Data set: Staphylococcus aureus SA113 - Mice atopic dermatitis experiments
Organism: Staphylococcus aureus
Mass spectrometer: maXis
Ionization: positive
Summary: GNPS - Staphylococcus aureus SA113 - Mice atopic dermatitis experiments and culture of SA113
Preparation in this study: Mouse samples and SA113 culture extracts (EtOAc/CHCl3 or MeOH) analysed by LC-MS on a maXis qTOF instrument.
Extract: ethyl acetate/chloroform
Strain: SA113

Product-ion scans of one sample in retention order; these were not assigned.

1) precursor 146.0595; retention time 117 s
146.060, 10000
140.033, 573
122.012, 448
116.952, 677
100.114, 438
100.039, 677

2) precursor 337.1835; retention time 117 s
293.031, 313
279.152, 335
271.055, 523
234.993, 313
171.111, 807
170.102, 1057
169.098, 10000
168.070, 341
141.103, 1603
113.110, 659

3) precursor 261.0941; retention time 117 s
261.096, 10000
246.093, 745
245.092, 3906
242.090, 1154
218.986, 561
158.079, 723
157.060, 561
151.077, 658
122.100, 960
122.051, 626

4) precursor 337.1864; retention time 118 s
289.069, 286
261.079, 230
243.083, 378
228.129, 358
187.111, 240
170.102, 1693
169.098, 10000
166.088, 225
141.103, 1453
113.103, 358

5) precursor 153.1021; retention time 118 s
153.102, 10000
136.091, 671
135.090, 1094
135.071, 276
124.094, 588
123.094, 570
110.085, 368
107.958, 542

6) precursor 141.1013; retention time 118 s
141.104, 10000
122.078, 781
113.950, 491
113.110, 1055
113.016, 781
109.072, 751

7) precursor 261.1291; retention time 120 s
261.132, 10000
245.094, 1588
227.130, 273
207.130, 249
204.088, 307
203.081, 609
203.041, 312
175.086, 1113
147.093, 283
130.060, 249

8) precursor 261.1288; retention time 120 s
261.132, 10000
246.096, 252
245.095, 2227
245.062, 321
232.110, 154
203.080, 570
190.119, 204
187.061, 162
141.063, 154
130.064, 266

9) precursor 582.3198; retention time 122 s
582.323, 10000
368.184, 416
351.175, 398
262.110, 666
262.064, 493
250.120, 422
240.136, 547
240.097, 612
215.137, 1676
129.100, 933

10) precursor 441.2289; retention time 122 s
441.230, 9658
326.166, 2089
244.115, 5171
242.159, 2054
230.116, 10000
200.090, 6611
200.065, 4556
197.129, 8525
187.096, 2089
169.133, 7192

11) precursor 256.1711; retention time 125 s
241.147, 695
240.155, 1971
239.151, 10000
237.910, 581
209.074, 1058
194.115, 996
177.113, 685
169.088, 695
133.086, 1027
112.101, 861

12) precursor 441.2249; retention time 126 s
326.174, 7643
245.115, 3315
244.128, 2032
235.107, 2485
230.107, 2219
228.107, 3528
227.101, 4332
200.089, 8098
197.128, 10000
169.132, 6468

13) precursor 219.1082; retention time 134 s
219.109, 10000
209.067, 1420
173.071, 1333
144.067, 2625
144.031, 258
121.088, 1053
95.083, 774

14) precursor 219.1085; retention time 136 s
160.073, 3407
144.064, 10000
144.017, 5366
121.084, 3116

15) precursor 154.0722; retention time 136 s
154.074, 10000
136.098, 451
135.093, 2059
113.076, 768
96.048, 451

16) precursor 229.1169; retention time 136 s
227.138, 362
213.076, 612
211.094, 431
203.096, 542
185.131, 4937
149.056, 626
104.079, 695
103.076, 10000
83.060, 1808

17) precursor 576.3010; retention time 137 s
576.301, 9365
363.179, 5259
346.146, 2399
317.085, 2920
314.174, 10000
280.100, 2659
266.124, 8267
261.125, 5493
235.117, 7744
217.118, 5781

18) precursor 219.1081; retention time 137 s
202.111, 2993
202.097, 3446
201.091, 3050
183.105, 2542
150.111, 2712
144.066, 10000
115.013, 2993
114.058, 2259
112.047, 4407
103.079, 2936

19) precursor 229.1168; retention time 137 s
227.140, 1848
215.069, 1113
203.088, 1180
200.192, 936
185.131, 6104
111.020, 1158
103.078, 10000
97.072, 1492

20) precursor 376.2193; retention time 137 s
335.091, 364
333.256, 331
253.108, 351
197.124, 2578
185.068, 435
183.101, 331
181.102, 1948
180.101, 10000
178.081, 364
121.066, 2546

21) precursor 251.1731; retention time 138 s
233.171, 2070
233.147, 882
233.082, 2492
191.042, 1878
153.116, 2569
152.104, 10000
117.073, 651

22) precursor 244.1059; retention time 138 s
244.109, 10000
226.121, 1587
207.146, 1492
197.126, 1301
141.102, 1333
136.077, 1523
132.087, 1682
130.068, 8667
129.065, 1904
100.079, 2253

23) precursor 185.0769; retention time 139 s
185.078, 10000
169.062, 299
158.143, 253
157.138, 547
157.120, 281
157.061, 267
140.109, 371
113.117, 344
112.116, 466
112.101, 253

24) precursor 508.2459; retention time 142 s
508.252, 10000
419.175, 382
391.213, 1071
327.137, 337
283.105, 2578
281.099, 331
251.087, 1813
227.114, 2131
209.103, 503
110.072, 912

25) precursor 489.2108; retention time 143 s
293.192, 594
271.135, 554
262.126, 741
261.122, 4714
260.117, 831
259.112, 3469
233.121, 546
230.106, 1351
229.102, 10000
181.097, 7026

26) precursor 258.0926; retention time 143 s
258.096, 9443
219.111, 2678
201.981, 1512
197.130, 10000
182.051, 1379
175.123, 1565
169.144, 1326
169.093, 1698
159.137, 1459
95.062, 1300

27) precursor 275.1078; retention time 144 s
275.111, 10000
256.150, 640
256.111, 1006
221.117, 663
209.105, 537
178.097, 411
173.035, 457
157.084, 457
147.078, 366
96.086, 583

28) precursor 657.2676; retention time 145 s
657.270, 1659
510.219, 1935
482.220, 532
333.148, 964
332.146, 10000
311.065, 496
282.134, 510
236.097, 1049
201.134, 503
185.092, 893

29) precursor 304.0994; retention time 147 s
304.099, 10000
302.209, 1019
233.131, 917
222.158, 829
209.086, 757
183.149, 990
181.104, 961
172.051, 771
157.083, 931
130.041, 742

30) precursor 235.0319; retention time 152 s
235.034, 10000
219.122, 202
216.097, 181
208.147, 170
181.099, 223
166.059, 205
163.107, 181
159.089, 262
158.086, 319
121.092, 198

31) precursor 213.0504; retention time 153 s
213.051, 5415
194.090, 2930
179.107, 2866
167.073, 3184
167.039, 3313
153.094, 5288
151.015, 10000
137.004, 3313
89.060, 5225
89.029, 3694

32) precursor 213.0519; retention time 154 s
195.138, 4299
195.122, 4392
191.048, 3552
159.147, 3831
151.019, 10000
130.978, 5796
90.064, 6636
90.025, 5889
89.063, 4485
89.024, 4673

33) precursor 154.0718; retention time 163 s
154.074, 10000
137.078, 313
135.093, 447
133.001, 145
124.087, 459
114.054, 570
95.087, 403

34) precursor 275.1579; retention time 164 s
257.096, 669
251.136, 1874
249.155, 767
234.123, 1071
233.125, 10000
185.093, 2542
165.097, 803
141.068, 3772
135.105, 742
117.095, 1399

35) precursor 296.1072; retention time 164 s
296.111, 10000
257.248, 93
253.169, 98
238.128, 81
223.024, 86
208.123, 68
177.098, 70
136.061, 114
117.090, 88
83.023, 72

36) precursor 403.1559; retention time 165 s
403.160, 10000
401.217, 475
359.175, 355
214.107, 1004
211.146, 731
195.093, 382
195.062, 371
194.089, 355
193.084, 933
183.062, 415

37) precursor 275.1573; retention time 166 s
275.154, 1365
233.122, 1915
214.018, 439
213.090, 387
200.090, 392
199.111, 891
156.083, 814
155.082, 10000
127.089, 451
95.048, 387

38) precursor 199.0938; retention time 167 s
199.094, 10000
185.066, 332
181.063, 365
157.081, 332
156.105, 82
154.072, 212
153.103, 245

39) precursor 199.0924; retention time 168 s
199.095, 10000
197.103, 142
185.073, 193
181.077, 119
174.099, 145
158.075, 113
157.079, 110
139.074, 177
126.905, 103
109.065, 193

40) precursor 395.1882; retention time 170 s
395.193, 10000
352.204, 520
351.201, 2455
236.124, 1321
235.119, 8540
211.144, 1102
118.093, 431
117.092, 7358
110.072, 487
89.059, 405

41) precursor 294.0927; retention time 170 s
294.095, 10000
292.110, 514
251.140, 471
233.133, 505
217.994, 497
200.125, 463
193.071, 505
135.119, 589
85.042, 446
84.952, 446

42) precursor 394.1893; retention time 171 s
394.194, 10000
351.207, 617
329.084, 567
239.134, 271
235.122, 1824
213.146, 243
211.145, 1217
183.061, 428
182.116, 296
117.093, 2419

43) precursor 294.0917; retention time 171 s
294.091, 10000
292.171, 1252
283.093, 1448
275.985, 2152
266.165, 1017
249.140, 1037
246.137, 920
211.145, 1370
211.084, 1448
83.015, 1116

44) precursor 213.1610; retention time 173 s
213.159, 10000
211.146, 1438
186.124, 473
184.152, 583
168.139, 2103
154.068, 895
140.141, 724
139.129, 583
101.081, 996
87.103, 574

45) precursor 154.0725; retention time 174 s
154.075, 10000
136.087, 1218
135.090, 1199
128.108, 996
124.099, 812
97.079, 978
95.087, 682

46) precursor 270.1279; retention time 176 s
270.131, 10000
253.178, 148
252.113, 513
251.096, 222
241.016, 154
211.144, 1289
207.051, 206
121.088, 156
109.068, 175
86.090, 140

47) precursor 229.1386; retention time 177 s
229.143, 10000
199.089, 160
168.073, 267
166.152, 73
166.062, 325
145.931, 78
140.052, 92
123.047, 218
118.032, 126
103.072, 209

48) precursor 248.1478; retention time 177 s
248.148, 4509
246.128, 1335
245.135, 1663
158.076, 5742
148.077, 1158
135.104, 10000
120.078, 1184
117.084, 1814
109.101, 1461
103.075, 1385

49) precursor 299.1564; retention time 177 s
299.158, 10000
297.139, 620
297.060, 529
283.112, 775
279.120, 538
257.243, 520
256.117, 565
239.078, 920
138.079, 492
113.062, 748

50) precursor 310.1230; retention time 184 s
310.127, 10000
284.156, 375
283.141, 388
238.116, 918
209.094, 363
205.097, 672
177.062, 505
136.076, 1136
120.081, 915
107.049, 940

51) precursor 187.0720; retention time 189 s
163.119, 6270
160.076, 4727
127.078, 10000
95.085, 1636

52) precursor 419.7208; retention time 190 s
399.211, 468
365.223, 1198
337.227, 532
252.135, 884
246.129, 448
245.127, 722
231.117, 1968
230.113, 10000
213.085, 544
183.150, 1202

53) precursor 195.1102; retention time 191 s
195.113, 10000
179.092, 583
171.112, 671
159.116, 936
153.050, 2014
152.095, 865
139.052, 1785
135.106, 1219
104.044, 1078
88.038, 1431

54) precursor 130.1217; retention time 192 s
130.123, 10000
100.076, 468

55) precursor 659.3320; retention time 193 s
659.339, 10000
657.369, 6772
346.186, 1158
345.189, 1059
344.180, 7261
298.154, 1033
228.105, 1356
227.103, 2786
199.108, 1608
169.101, 1635

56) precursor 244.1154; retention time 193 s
217.135, 1895
197.128, 10000
172.116, 1076
169.070, 1288
168.064, 6455
154.078, 1772
121.087, 2742
120.082, 2759
82.035, 1121
81.033, 9312

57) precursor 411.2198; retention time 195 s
411.225, 10000
409.186, 785
368.239, 847
367.241, 2061
252.156, 1445
251.151, 5308
235.119, 1632
225.110, 812
166.057, 928
117.091, 7090

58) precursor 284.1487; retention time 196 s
284.149, 3186
223.089, 296
209.095, 744
209.042, 336
208.098, 10000
130.065, 2878
122.091, 609
121.086, 8696
103.074, 1262
88.042, 872

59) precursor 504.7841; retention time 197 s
468.247, 827
438.266, 707
339.205, 773
325.188, 677
237.213, 575
231.111, 635
230.112, 10000
227.123, 773
213.088, 1072
212.101, 641

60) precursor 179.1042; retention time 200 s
179.107, 10000
149.024, 870
121.067, 906
88.039, 3286

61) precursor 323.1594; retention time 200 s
297.127, 1283
296.163, 1896
263.120, 1320
263.083, 1525
234.156, 1134
203.082, 10000
175.090, 1840
160.077, 1636
146.055, 1227
132.084, 1134

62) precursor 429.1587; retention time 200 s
429.165, 10000
401.223, 587
387.210, 607
370.180, 1041
285.138, 3174
214.114, 627
212.137, 2477
166.059, 1112
104.080, 1102
103.075, 5127

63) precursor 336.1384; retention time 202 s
336.142, 10000
319.162, 239
255.219, 218
253.155, 243
203.035, 230
195.120, 255
177.101, 210
152.099, 243
122.099, 300
120.083, 206

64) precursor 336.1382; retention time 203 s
334.122, 10000
334.075, 4505
307.133, 4324
295.192, 4867
259.107, 4415
243.137, 4596
236.095, 4324
231.105, 4686
208.151, 4777
157.085, 5766

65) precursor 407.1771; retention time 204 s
407.180, 10000
332.134, 748
331.131, 2487
305.111, 797
286.159, 444
261.122, 468
231.061, 462
197.125, 486
168.099, 383
103.075, 2759

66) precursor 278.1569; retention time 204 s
278.155, 8696
262.172, 6597
232.158, 5635
202.109, 9761
172.099, 6152
158.082, 4055
156.101, 3127
135.105, 3779
121.089, 5430
103.073, 10000

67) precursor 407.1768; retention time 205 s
407.177, 10000
331.131, 2715
305.109, 892
234.082, 769
197.078, 685
178.116, 731
177.108, 739
133.085, 1169
103.076, 3809
89.061, 777

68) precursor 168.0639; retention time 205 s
168.066, 10000
152.032, 634
141.088, 590
107.088, 519
84.962, 537

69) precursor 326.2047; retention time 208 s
326.207, 10000
324.173, 1119
309.229, 1792
309.114, 862
265.112, 916
206.130, 4312
163.122, 2412
139.077, 889
117.086, 889
103.076, 916

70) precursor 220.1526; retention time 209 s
220.153, 5532
203.072, 984
173.073, 891
145.109, 656
145.085, 844
144.099, 7671
122.089, 2344
122.065, 1094
121.087, 10000
88.036, 1172

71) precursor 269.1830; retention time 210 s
269.186, 10000
267.090, 378
233.170, 862
228.168, 319
213.126, 1165
210.123, 289
192.149, 498
179.153, 513
112.090, 289
97.076, 393

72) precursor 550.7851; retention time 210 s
507.281, 971
365.221, 1061
263.148, 1007
252.139, 863
245.129, 1646
235.149, 1763
230.115, 10000
217.135, 1232
213.085, 854
211.146, 917

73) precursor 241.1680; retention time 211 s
241.170, 10000
226.148, 540
199.066, 358
187.090, 342
183.099, 1005
166.104, 548
133.088, 464
129.090, 320
105.031, 381
97.064, 487

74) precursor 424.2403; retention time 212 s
424.241, 10000
394.149, 1278
347.147, 782
343.203, 782
283.106, 797
262.079, 752
259.140, 752
229.153, 842
197.130, 2617
196.110, 827

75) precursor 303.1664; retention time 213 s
285.162, 6122
267.155, 8572
255.168, 5202
243.165, 6019
213.134, 6531
205.110, 5714
176.091, 10000
169.084, 8065
130.063, 7042
111.045, 5817

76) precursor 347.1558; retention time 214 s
347.156, 10000
345.135, 1003
335.125, 1748
328.108, 759
249.132, 859
227.164, 817
207.057, 745
178.123, 917
177.055, 745
118.091, 817

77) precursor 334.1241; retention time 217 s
334.127, 10000
332.207, 1214
332.133, 783
278.153, 848
251.147, 3330
205.018, 875
187.058, 1658
181.048, 770
115.092, 875
100.071, 1122

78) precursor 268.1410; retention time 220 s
246.073, 6316
227.108, 7500
195.105, 4737
185.185, 4737
179.118, 6579
177.078, 5263
165.013, 6316
136.037, 10000
135.105, 7632
123.093, 8158

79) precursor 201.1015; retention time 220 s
201.103, 10000
199.081, 936
190.958, 851
183.175, 745
183.131, 1320
183.092, 1787
160.962, 915
152.112, 1107
127.101, 1149
116.986, 1340

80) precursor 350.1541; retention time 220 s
350.158, 10000
348.140, 1511
348.106, 549
305.152, 403
275.110, 500
229.094, 409
219.039, 403
215.087, 446
141.074, 479
103.079, 801

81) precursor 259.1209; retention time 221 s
257.066, 10000
242.143, 7872
229.090, 7872
222.128, 8139
215.177, 8936
215.109, 6403
205.120, 5868
155.070, 7605
136.075, 6269
89.024, 7071

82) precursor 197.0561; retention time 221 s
197.057, 4746
192.983, 768
179.099, 1106
169.129, 584
152.019, 1152
151.016, 10000
112.067, 814
90.027, 952
89.026, 2228
89.010, 676

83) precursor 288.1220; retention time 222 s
288.124, 10000
286.154, 812
286.082, 1124
286.048, 868
285.996, 612
249.113, 656
211.131, 567
180.070, 523
171.017, 645
150.034, 512

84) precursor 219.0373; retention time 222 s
219.040, 10000
202.120, 764
201.055, 644
200.116, 395
175.117, 378
174.129, 541
172.119, 464
161.075, 446
157.101, 738
144.104, 360

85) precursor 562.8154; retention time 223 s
344.180, 10000
343.184, 1942
342.185, 2659
307.058, 3213
277.050, 1942
245.113, 2705
229.116, 2739
227.101, 2532
199.143, 5605
171.149, 4648

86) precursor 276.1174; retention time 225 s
276.119, 10000
237.107, 370
233.119, 476
216.155, 497
205.053, 339
177.129, 370
166.092, 593
153.081, 540
107.070, 624

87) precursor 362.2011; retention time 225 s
362.204, 10000
360.149, 817
343.195, 649
302.863, 660
266.114, 839
240.127, 772
223.097, 750
157.087, 850
149.025, 705
93.069, 638

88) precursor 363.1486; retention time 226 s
363.153, 10000
345.231, 459
265.116, 402
225.126, 487
203.099, 374
201.107, 395
200.051, 367
144.098, 607
133.105, 374
127.081, 402

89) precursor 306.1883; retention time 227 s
284.073, 1318
263.105, 1862
258.128, 1375
207.160, 6733
191.122, 1289
157.099, 1490
145.071, 1519
144.067, 10000
101.097, 1462
100.037, 2436

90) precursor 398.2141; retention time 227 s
380.228, 462
379.217, 595
277.151, 756
267.100, 525
259.146, 413
253.157, 413
252.151, 1631
251.151, 10000
223.153, 2072
202.045, 343

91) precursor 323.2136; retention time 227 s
308.197, 1576
307.195, 2766
306.193, 4309
306.127, 1318
296.116, 1608
235.099, 1672
207.160, 10000
200.084, 1962
144.066, 5562
115.085, 1287

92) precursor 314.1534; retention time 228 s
314.158, 10000
295.139, 713
270.106, 630
244.071, 671
226.125, 630
203.112, 671
201.076, 1043
149.061, 764
139.102, 795
85.101, 579

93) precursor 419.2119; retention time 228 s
419.214, 10000
417.177, 1169
380.119, 1107
267.083, 1337
232.080, 1378
228.150, 1649
200.093, 1732
194.089, 1148
179.125, 1107
167.075, 1315

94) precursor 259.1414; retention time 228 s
259.145, 10000
244.126, 119
231.146, 127
231.102, 190
230.103, 1300
229.095, 471
203.078, 116
173.153, 118
160.076, 116
121.032, 214

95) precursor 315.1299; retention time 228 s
315.133, 10000
313.230, 648
313.013, 554
297.108, 451
227.108, 417
201.132, 468
201.081, 945
191.121, 648
186.067, 554
114.140, 562

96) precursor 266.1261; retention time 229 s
199.131, 4329
190.129, 4488
183.098, 4250
173.142, 5509
163.086, 5824
159.121, 4644
144.048, 4722
123.040, 5353
121.089, 10000
97.096, 5116

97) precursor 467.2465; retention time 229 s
467.248, 10000
423.254, 777
320.039, 218
307.143, 238
298.215, 328
235.121, 2336
190.153, 372
189.147, 726
133.086, 214
98.038, 248

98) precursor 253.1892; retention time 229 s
236.189, 8974
235.176, 10000
218.176, 7383
217.175, 6588
207.115, 8749
197.127, 6818
195.147, 6703
184.073, 6818
179.065, 7043
117.054, 6588

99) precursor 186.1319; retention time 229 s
186.133, 7393
163.114, 10000
145.104, 2935
139.110, 2065
131.975, 1409
128.097, 2676
121.104, 1478
97.102, 1691
97.074, 1643
97.044, 1292

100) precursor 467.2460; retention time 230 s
467.249, 10000
424.263, 340
423.259, 587
298.204, 169
256.149, 154
255.141, 137
235.120, 2073
190.145, 159
189.151, 619
101.095, 746
